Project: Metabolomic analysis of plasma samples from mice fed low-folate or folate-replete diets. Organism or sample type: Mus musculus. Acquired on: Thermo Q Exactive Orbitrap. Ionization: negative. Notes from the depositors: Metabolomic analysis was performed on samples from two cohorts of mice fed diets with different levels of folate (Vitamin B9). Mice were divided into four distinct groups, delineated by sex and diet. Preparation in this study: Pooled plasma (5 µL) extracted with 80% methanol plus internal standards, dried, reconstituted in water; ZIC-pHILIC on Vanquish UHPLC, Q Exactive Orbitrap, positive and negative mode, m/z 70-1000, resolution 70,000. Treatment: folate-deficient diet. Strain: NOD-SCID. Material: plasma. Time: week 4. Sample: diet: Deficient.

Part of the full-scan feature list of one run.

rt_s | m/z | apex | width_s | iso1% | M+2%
459 | 384.001 | 3.2e4 | 11 | - | -
460 | 870.019 | 7.6e4 | 24 | - | -
460 | 274.113 | 4.8e4 | 15 | - | -
460 | 937.634 | 4.8e4 | 15 | - | -
460 | 311.115 | 3.9e4 | 107 | - | -
460 | 871.128 | 3.4e4 | 37 | - | -
461 | 850.739 | 1.2e5 | 34 | 133 | -
461 | 888.572 | 9.6e4 | 75 | - | -
461 | 372.095 | 7.9e4 | 18 | - | -
461 | 333.013 | 7.0e4 | 13 | - | -
461 | 596.208 | 6.1e4 | 11 | - | -
461 | 98.398 | 5.6e4 | 12 | - | -
461 | 369.111 | 5.4e4 | 21 | - | -
461 | 909.555 | 5.2e4 | 21 | - | -
461 | 140.987 | 4.8e4 | 58 | - | -
461 | 884.544 | 4.4e4 | 38 | - | -
461 | 258.015 | 4.3e4 | 20 | - | -
461 | 336.022 | 4.2e4 | 13 | - | -
461 | 361.142 | 4.2e4 | 8 | - | -
461 | 306.077 | 3.6e4 | 58 | - | -
461 | 236.025 | 3.4e4 | 11 | - | -
461 | 135.945 | 3.2e4 | 54 | - | -
461 | 431.107 | 3.2e4 | 11 | - | -
462 | 287.125 | 3.7e5 | 16 | 15 | -
462 | 399.098 | 2.2e5 | 12 | 17 | -
462 | 401.183 | 1.9e5 | 14 | - | -
462 | 269.115 | 1.8e5 | 17 | - | -
462 | 217.120 | 1.5e5 | 12 | - | -
462 | 966.243 | 9.1e4 | 14 | 157 | -
462 | 269.000 | 8.9e4 | 14 | - | -
462 | 271.094 | 7.5e4 | 24 | - | -
462 | 421.080 | 7.1e4 | 14 | - | -
462 | 965.668 | 5.8e4 | 14 | - | -
462 | 604.239 | 5.5e4 | 11 | - | -
462 | 349.151 | 5.4e4 | 15 | - | -
462 | 276.800 | 4.8e4 | 112 | - | -
462 | 939.647 | 3.9e4 | 9 | - | -
462 | 274.130 | 3.3e4 | 13 | - | -
464 | 189.091 | 3.4e5 | 13 | - | -
464 | 163.041 | 2.7e5 | 13 | 10 | -
464 | 405.105 | 2.0e5 | 13 | 18 | -
464 | 966.467 | 1.6e5 | 6 | - | -
464 | 119.050 | 1.4e5 | 13 | - | -
464 | 218.023 | 1.1e5 | 20 | - | -
464 | 432.010 | 1.0e5 | 14 | - | -
464 | 966.356 | 9.6e4 | 13 | 92 | -
464 | 415.133 | 9.4e4 | 14 | - | -
464 | 586.181 | 8.1e4 | 9 | - | -
464 | 729.632 | 6.6e4 | 41 | - | -
464 | 363.057 | 4.6e4 | 12 | - | -
464 | 270.998 | 4.5e4 | 15 | - | -
464 | 234.922 | 3.7e4 | 40 | - | -
464 | 442.038 | 3.3e4 | 9 | - | -
465 | 168.078 | 3.3e5 | 13 | - | -
465 | 403.178 | 1.1e5 | 13 | - | -
465 | 354.084 | 1.1e5 | 14 | - | -
465 | 409.125 | 1.1e5 | 14 | - | -
465 | 594.212 | 1.0e5 | 12 | - | -
465 | 289.105 | 8.5e4 | 24 | - | -
465 | 869.618 | 7.5e4 | 15 | 75 | -
465 | 414.000 | 7.1e4 | 14 | - | -
465 | 172.071 | 7.1e4 | 13 | - | -
465 | 342.168 | 6.4e4 | 27 | - | -
465 | 304.982 | 6.3e4 | 13 | - | -
465 | 967.134 | 6.2e4 | 13 | - | -
465 | 362.019 | 6.1e4 | 12 | - | -
465 | 389.169 | 5.9e4 | 15 | - | -
465 | 392.148 | 5.4e4 | 11 | - | -
465 | 760.109 | 5.3e4 | 7 | - | -
465 | 341.162 | 5.3e4 | 14 | - | -
465 | 386.183 | 5.2e4 | 70 | - | -
465 | 342.044 | 4.8e4 | 13 | - | -
465 | 180.004 | 4.6e4 | 7 | - | -
465 | 244.120 | 3.9e4 | 84 | - | -
465 | 382.122 | 3.6e4 | 9 | - | -
465 | 396.168 | 3.5e4 | 91 | - | -
465 | 286.913 | 3.3e4 | 14 | - | -
465 | 439.996 | 3.3e4 | 6 | - | -
465 | 213.187 | 3.3e4 | 8 | - | -
466 | 212.076 | 2.8e5 | 18 | - | -
466 | 208.994 | 2.0e5 | 12 | - | -
466 | 336.899 | 1.9e5 | 22 | 17 | -
466 | 308.082 | 8.4e4 | 21 | - | -
466 | 302.056 | 7.4e4 | 14 | - | -
466 | 302.137 | 6.1e4 | 14 | - | -
466 | 227.104 | 5.9e4 | 18 | - | -
466 | 252.069 | 5.3e4 | 21 | - | -
466 | 233.925 | 5.2e4 | 50 | - | -
466 | 192.099 | 5.0e4 | 13 | - | -
466 | 156.067 | 4.8e4 | 82 | - | -
466 | 207.997 | 4.6e4 | 12 | - | -
466 | 285.975 | 4.4e4 | 12 | - | -
466 | 406.904 | 4.2e4 | 22 | - | -
466 | 461.978 | 3.7e4 | 13 | - | -
466 | 155.083 | 3.5e4 | 115 | - | -
466 | 427.088 | 3.5e4 | 14 | - | -
466 | 224.094 | 3.2e4 | 33 | - | -
467 | 360.124 | 2.1e5 | 32 | 16 | -
467 | 119.035 | 1.8e5 | 17 | - | -
467 | 286.971 | 1.6e5 | 13 | - | -
467 | 869.520 | 7.1e4 | 12 | - | -
467 | 274.802 | 4.2e4 | 49 | - | -
467 | 364.949 | 3.4e4 | 11 | - | -
468 | 155.002 | 7.0e4 | 12 | - | -
468 | 253.020 | 6.3e4 | 15 | - | -
468 | 760.486 | 3.9e4 | 13 | - | -
469 | 212.024 | 4.3e5 | 13 | - | -
469 | 215.093 | 1.2e5 | 40 | - | -
472 | 401.158 | 6.8e4 | 20 | - | -
473 | 324.073 | 1.6e5 | 20 | 18 | -
473 | 189.077 | 6.6e4 | 44 | - | -
473 | 88.041 | 5.2e4 | 25 | - | -
473 | 351.200 | 3.7e4 | 9 | - | -
474 | 341.173 | 1.4e5 | 13 | - | -
474 | 363.155 | 4.3e4 | 11 | - | -
475 | 246.099 | 1.4e5 | 11 | - | -
475 | 216.088 | 9.0e4 | 11 | - | -
475 | 159.078 | 5.8e4 | 11 | - | -
476 | 105.936 | 4.1e5 | 166 | - | -
476 | 207.831 | 2.6e5 | 111 | - | -
476 | 219.052 | 1.2e5 | 11 | - | -
476 | 217.072 | 4.0e4 | 65 | - | -
476 | 304.081 | 4.0e4 | 11 | - | -
476 | 303.766 | 3.4e4 | 33 | - | -
478 | 101.025 | 4.7e5 | 8 | - | -
478 | 222.099 | 2.9e5 | 11 | 9 | -
478 | 160.098 | 5.5e4 | 12 | - | -
478 | 327.161 | 5.1e4 | 11 | - | -
478 | 245.044 | 4.4e4 | 14 | - | -
478 | 225.039 | 4.0e4 | 8 | - | -
478 | 298.762 | 3.6e4 | 43 | - | -
478 | 99.045 | 3.5e4 | 46 | - | -
479 | 141.017 | 7.1e4 | 11 | - | -
479 | 290.069 | 6.3e4 | 13 | - | -
479 | 262.130 | 4.2e4 | 9 | - | -
479 | 236.060 | 3.7e4 | 17 | - | -
480 | 216.100 | 3.6e5 | 14 | 9 | -
480 | 158.119 | 6.2e4 | 13 | - | -
480 | 283.069 | 4.4e4 | 15 | - | -
481 | 278.071 | 7.8e4 | 13 | - | -
481 | 337.054 | 4.5e4 | 11 | - | -
482 | 129.020 | 4.3e5 | 26 | - | -
482 | 173.958 | 1.8e5 | 38 | - | -
482 | 225.089 | 6.0e4 | 17 | - | -
482 | 224.003 | 4.6e4 | 15 | - | -
482 | 312.732 | 4.0e4 | 32 | - | -
482 | 281.151 | 3.2e4 | 34 | - | -
482 | 174.041 | 3.2e4 | 15 | - | -
484 | 242.115 | 2.8e5 | 18 | 12 | -
484 | 156.944 | 5.7e4 | 33 | - | -
484 | 253.094 | 3.8e4 | 10 | - | -
484 | 416.081 | 3.5e4 | 14 | - | -
485 | 313.069 | 2.1e5 | 11 | 14 | -
485 | 343.116 | 1.8e5 | 11 | 15 | -
485 | 155.947 | 7.3e4 | 36 | - | -
485 | 202.084 | 7.0e4 | 11 | - | -
485 | 299.069 | 4.3e4 | 9 | - | -
486 | 114.902 | 4.5e4 | 56 | - | -
486 | 132.067 | 4.3e4 | 19 | - | -
486 | 88.004 | 3.9e4 | 33 | - | -
486 | 220.083 | 3.2e4 | 8 | - | -
487 | 114.020 | 6.3e4 | 20 | - | -
487 | 177.077 | 5.5e4 | 12 | - | -
487 | 230.104 | 3.6e4 | 14 | - | -
487 | 347.027 | 3.3e4 | 6 | - | -
488 | 301.105 | 3.3e5 | 11 | 11 | -
488 | 251.078 | 9.4e4 | 11 | - | -
488 | 276.932 | 8.5e4 | 82 | - | -
488 | 239.104 | 6.9e4 | 15 | - | -
488 | 206.031 | 6.2e4 | 33 | - | -
488 | 312.012 | 4.1e4 | 18 | - | -
488 | 485.204 | 4.1e4 | 23 | - | -
488 | 406.904 | 3.9e4 | 22 | - | -
488 | 337.899 | 3.2e4 | 17 | - | -
490 | 206.047 | 1.1e5 | 32 | - | -
490 | 137.987 | 6.7e4 | 15 | - | -
490 | 188.940 | 5.6e4 | 27 | - | -
490 | 201.125 | 5.3e4 | 12 | - | -
490 | 204.914 | 4.9e4 | 25 | - | -
490 | 259.921 | 4.8e4 | 70 | - | -
490 | 320.897 | 4.7e4 | 19 | - | -
491 | 132.031 | 3.2e5 | 14 | - | -
491 | 276.055 | 1.2e5 | 10 | - | -
491 | 174.955 | 1.0e5 | 28 | - | -
491 | 342.121 | 9.2e4 | 11 | - | -
491 | 298.914 | 7.7e4 | 30 | - | -
491 | 122.968 | 7.3e4 | 35 | - | -
491 | 162.961 | 7.3e4 | 26 | - | -
491 | 146.083 | 7.3e4 | 26 | - | -
491 | 390.983 | 4.0e4 | 18 | - | -
491 | 203.093 | 3.9e4 | 19 | - | -
492 | 254.016 | 1.1e5 | 39 | - | -
492 | 173.046 | 7.3e4 | 138 | - | -
492 | 90.972 | 6.9e4 | 84 | - | -
492 | 280.904 | 6.8e4 | 19 | - | -
492 | 204.031 | 6.1e4 | 20 | - | -
492 | 228.932 | 5.0e4 | 23 | - | -
492 | 195.076 | 4.2e4 | 11 | - | -
492 | 429.153 | 4.2e4 | 28 | - | -
492 | 140.979 | 3.9e4 | 24 | - | -
493 | 294.766 | 2.0e5 | 65 | - | -
493 | 175.062 | 1.5e5 | 11 | - | -
493 | 194.940 | 6.8e4 | 32 | - | -
493 | 220.937 | 5.1e4 | 34 | - | -
493 | 134.974 | 5.1e4 | 28 | - | -
494 | 300.040 | 2.0e5 | 65 | - | -
494 | 338.005 | 1.6e5 | 7 | - | -
494 | 102.056 | 1.5e5 | 17 | - | -
494 | 327.058 | 1.5e5 | 11 | - | -
494 | 292.768 | 1.4e5 | 52 | - | -
494 | 296.764 | 1.3e5 | 64 | - | -
494 | 185.869 | 7.4e4 | 110 | - | -
494 | 171.078 | 4.0e4 | 13 | - | -
496 | 187.867 | 7.1e4 | 72 | - | -
496 | 358.882 | 6.7e4 | 21 | - | -
496 | 308.996 | 4.9e4 | 24 | - | -
496 | 186.021 | 4.4e4 | 7 | - | -
496 | 242.068 | 4.1e4 | 11 | - | -
496 | 135.025 | 3.7e4 | 8 | - | -
497 | 111.020 | 1.9e5 | 12 | - | -
497 | 264.920 | 1.0e5 | 8 | - | -
497 | 266.918 | 6.4e4 | 11 | - | -
497 | 356.067 | 3.8e4 | 9 | - | -
497 | 166.035 | 3.2e4 | 7 | - | -
498 | 287.053 | 4.2e5 | 13 | 11 | -
498 | 140.072 | 1.3e5 | 136 | - | -
498 | 887.722 | 6.9e4 | 15 | - | -
498 | 244.167 | 5.0e4 | 12 | - | -
498 | 202.073 | 3.7e4 | 11 | - | -
498 | 257.952 | 3.6e4 | 6 | - | -
499 | 255.954 | 1.0e5 | 8 | - | -
499 | 396.972 | 6.1e4 | 8 | - | -
499 | 229.072 | 6.0e4 | 144 | - | -
499 | 341.039 | 4.3e4 | 7 | - | -
499 | 219.172 | 3.9e4 | 7 | - | -
499 | 231.088 | 3.7e4 | 106 | - | -
499 | 307.036 | 3.6e4 | 7 | - | -
499 | 870.020 | 3.5e4 | 13 | - | -
499 | 295.229 | 3.5e4 | 142 | - | -
500 | 359.100 | 1.3e5 | 9 | - | -
500 | 173.082 | 1.0e5 | 11 | - | -
500 | 305.082 | 5.5e4 | 9 | - | -
500 | 287.125 | 5.3e4 | 13 | - | -
500 | 413.143 | 5.3e4 | 7 | - | -
500 | 201.052 | 4.6e4 | 11 | - | -
500 | 299.026 | 4.1e4 | 6 | - | -
500 | 135.045 | 3.9e4 | 159 | - | -
500 | 319.141 | 3.9e4 | 9 | - | -
500 | 233.104 | 3.6e4 | 17 | - | -
500 | 77.970 | 3.4e4 | 90 | - | -
501 | 195.052 | 3.3e5 | 12 | 8 | -
501 | 166.014 | 3.0e5 | 12 | - | -
501 | 167.015 | 2.9e5 | 12 | - | -
501 | 249.783 | 1.8e5 | 7 | - | -
501 | 359.049 | 1.7e5 | 9 | - | -
501 | 807.201 | 1.4e5 | 8 | - | -
501 | 251.781 | 1.2e5 | 6 | - | -
501 | 247.784 | 9.1e4 | 7 | - | -
501 | 152.996 | 8.6e4 | 9 | - | -
501 | 167.078 | 8.3e4 | 12 | - | -
501 | 133.015 | 6.9e4 | 12 | - | -
501 | 514.192 | 6.8e4 | 11 | - | -
501 | 159.030 | 5.2e4 | 15 | - | -
501 | 205.072 | 4.1e4 | 20 | - | -
501 | 400.092 | 3.4e4 | 6 | - | -
503 | 168.019 | 4.5e5 | 12 | 7 | -
503 | 357.032 | 3.3e5 | 8 | 12 | -
503 | 167.016 | 2.8e5 | 7 | - | -
503 | 182.032 | 1.8e5 | 9 | - | -
503 | 124.015 | 1.5e5 | 12 | - | -
503 | 807.383 | 1.3e5 | 15 | - | -
503 | 167.012 | 1.1e5 | 12 | - | -
503 | 258.783 | 1.0e5 | 7 | - | -
503 | 378.110 | 8.0e4 | 9 | - | -
503 | 260.781 | 6.4e4 | 6 | - | -
503 | 329.125 | 5.9e4 | 97 | - | -
503 | 267.097 | 5.1e4 | 12 | - | -
503 | 167.010 | 5.0e4 | 11 | - | -
503 | 204.978 | 5.0e4 | 6 | - | -
503 | 166.966 | 4.8e4 | 9 | - | -
503 | 310.868 | 4.0e4 | 5 | - | -
503 | 182.965 | 4.0e4 | 47 | - | -
503 | 209.031 | 3.8e4 | 38 | - | -
503 | 221.183 | 3.5e4 | 38 | - | -
503 | 347.086 | 3.4e4 | 7 | - | -
503 | 207.051 | 3.2e4 | 14 | - | -
504 | 167.852 | 4.0e5 | 7 | - | -
504 | 211.002 | 1.9e5 | 9 | - | -
504 | 167.029 | 1.7e5 | 11 | - | -
504 | 171.848 | 1.7e5 | 8 | - | -
504 | 338.053 | 1.6e5 | 14 | - | -
504 | 807.111 | 1.3e5 | 18 | - | -
504 | 226.762 | 1.1e5 | 8 | - | -
504 | 739.766 | 1.0e5 | 9 | - | -
504 | 739.850 | 9.4e4 | 6 | - | -
504 | 103.004 | 9.3e4 | 12 | - | -
504 | 166.964 | 8.2e4 | 11 | - | -
504 | 165.006 | 6.7e4 | 8 | - | -
504 | 256.785 | 6.7e4 | 6 | - | -
504 | 271.744 | 6.0e4 | 7 | - | -
504 | 331.054 | 6.0e4 | 8 | - | -
504 | 363.023 | 5.5e4 | 8 | - | -
504 | 379.031 | 5.4e4 | 7 | - | -
504 | 369.030 | 5.1e4 | 7 | - | -
504 | 160.850 | 4.8e4 | 5 | - | -
504 | 84.009 | 4.1e4 | 96 | - | -
504 | 116.960 | 3.6e4 | 116 | - | -
504 | 93.001 | 3.3e4 | 46 | - | -
505 | 224.763 | 4.0e5 | 8 | - | -
505 | 212.835 | 3.9e5 | 125 | - | -
505 | 267.748 | 2.4e5 | 8 | - | -
505 | 163.025 | 2.1e5 | 11 | - | -
505 | 220.767 | 2.1e5 | 9 | - | -
505 | 347.048 | 1.9e5 | 8 | - | -
505 | 269.746 | 1.9e5 | 8 | - | -
505 | 887.923 | 1.8e5 | 16 | - | -
505 | 413.073 | 1.5e5 | 8 | - | -
505 | 265.751 | 1.3e5 | 7 | - | -
505 | 807.292 | 1.2e5 | 19 | - | -
505 | 346.082 | 8.4e4 | 9 | - | -
505 | 306.708 | 8.2e4 | 9 | - | -
505 | 888.323 | 7.0e4 | 27 | - | -
505 | 333.070 | 6.5e4 | 7 | - | -
505 | 887.620 | 6.2e4 | 9 | - | -
505 | 299.013 | 4.4e4 | 5 | - | -
505 | 307.708 | 4.0e4 | 8 | - | -
505 | 284.984 | 3.7e4 | 7 | - | -
505 | 314.730 | 3.5e4 | 33 | - | -
506 | 303.059 | 4.3e5 | 8 | 12 | -
506 | 221.801 | 4.1e5 | 8 | - | -
506 | 181.072 | 3.8e5 | 12 | 8 | -
506 | 225.796 | 3.2e5 | 91 | - | -
506 | 334.993 | 2.2e5 | 12 | - | -
506 | 368.126 | 1.6e5 | 11 | - | -
506 | 807.019 | 1.5e5 | 7 | - | -
506 | 179.019 | 1.3e5 | 11 | - | -
506 | 888.023 | 1.3e5 | 21 | - | -
506 | 986.804 | 1.2e5 | 7 | - | -
506 | 986.915 | 1.1e5 | 11 | - | -
506 | 149.046 | 1.0e5 | 16 | - | -
506 | 888.223 | 1.0e5 | 28 | - | -
506 | 394.959 | 8.7e4 | 9 | - | -
506 | 332.126 | 8.5e4 | 12 | - | -
506 | 227.794 | 8.5e4 | 8 | - | -
506 | 352.657 | 7.7e4 | 9 | - | -
506 | 888.423 | 7.0e4 | 16 | - | -
506 | 350.657 | 6.3e4 | 8 | - | -
506 | 354.656 | 3.8e4 | 8 | - | -
506 | 327.234 | 3.5e4 | 9 | - | -
506 | 144.046 | 3.4e4 | 9 | - | -
506 | 268.930 | 3.4e4 | 6 | - | -
507 | 127.898 | 2.6e5 | 16 | - | -
507 | 248.946 | 2.5e5 | 12 | - | -
507 | 97.004 | 2.1e5 | 11 | - | -
507 | 337.064 | 1.9e5 | 7 | - | -
507 | 325.041 | 1.1e5 | 7 | - | -
507 | 324.099 | 7.8e4 | 7 | - | -
507 | 353.091 | 6.6e4 | 13 | - | -
507 | 369.122 | 5.0e4 | 8 | - | -
507 | 739.599 | 4.1e4 | 15 | 153 | -
507 | 309.064 | 4.1e4 | 6 | - | -
507 | 346.119 | 3.8e4 | 6 | - | -
507 | 157.012 | 3.6e4 | 7 | - | -
508 | 325.096 | 3.7e5 | 8 | 16 | -
508 | 322.084 | 3.4e5 | 12 | - | -
508 | 215.782 | 3.3e5 | 7 | - | -
508 | 246.948 | 2.4e5 | 11 | - | -
508 | 211.787 | 2.2e5 | 7 | - | -
508 | 182.811 | 1.5e5 | 12 | - | -
508 | 259.732 | 1.2e5 | 6 | - | -
508 | 140.920 | 1.1e5 | 11 | - | -
508 | 257.734 | 1.1e5 | 6 | - | -
508 | 315.985 | 1.1e5 | 12 | - | -
508 | 255.823 | 1.0e5 | 5 | - | -
508 | 315.057 | 9.9e4 | 6 | - | -
508 | 217.779 | 9.3e4 | 6 | - | -
508 | 333.996 | 5.6e4 | 25 | - | -
508 | 258.945 | 4.9e4 | 5 | - | -
508 | 224.980 | 4.0e4 | 5 | - | -
510 | 216.781 | 4.6e5 | 9 | - | -
510 | 278.057 | 4.0e5 | 7 | - | -
510 | 316.982 | 3.7e5 | 12 | 12 | -
510 | 212.786 | 2.5e5 | 9 | - | -
510 | 218.779 | 2.3e5 | 8 | - | -
510 | 260.731 | 1.8e5 | 8 | - | -
510 | 258.733 | 1.7e5 | 8 | - | -
510 | 238.008 | 1.5e5 | 15 | - | -
510 | 262.729 | 1.3e5 | 7 | - | -
510 | 888.122 | 1.2e5 | 20 | - | -
510 | 257.820 | 1.1e5 | 5 | - | -
510 | 256.736 | 6.3e4 | 7 | - | -
510 | 739.682 | 6.1e4 | 21 | 138 | -
510 | 216.993 | 6.0e4 | 5 | - | -
510 | 264.727 | 5.6e4 | 7 | - | -
510 | 304.681 | 5.5e4 | 6 | - | -
510 | 194.997 | 3.9e4 | 9 | - | -
511 | 195.811 | 3.5e5 | 12 | - | -
511 | 173.829 | 2.0e5 | 12 | - | -
511 | 199.805 | 2.0e5 | 13 | - | -
511 | 344.147 | 1.9e5 | 11 | - | -
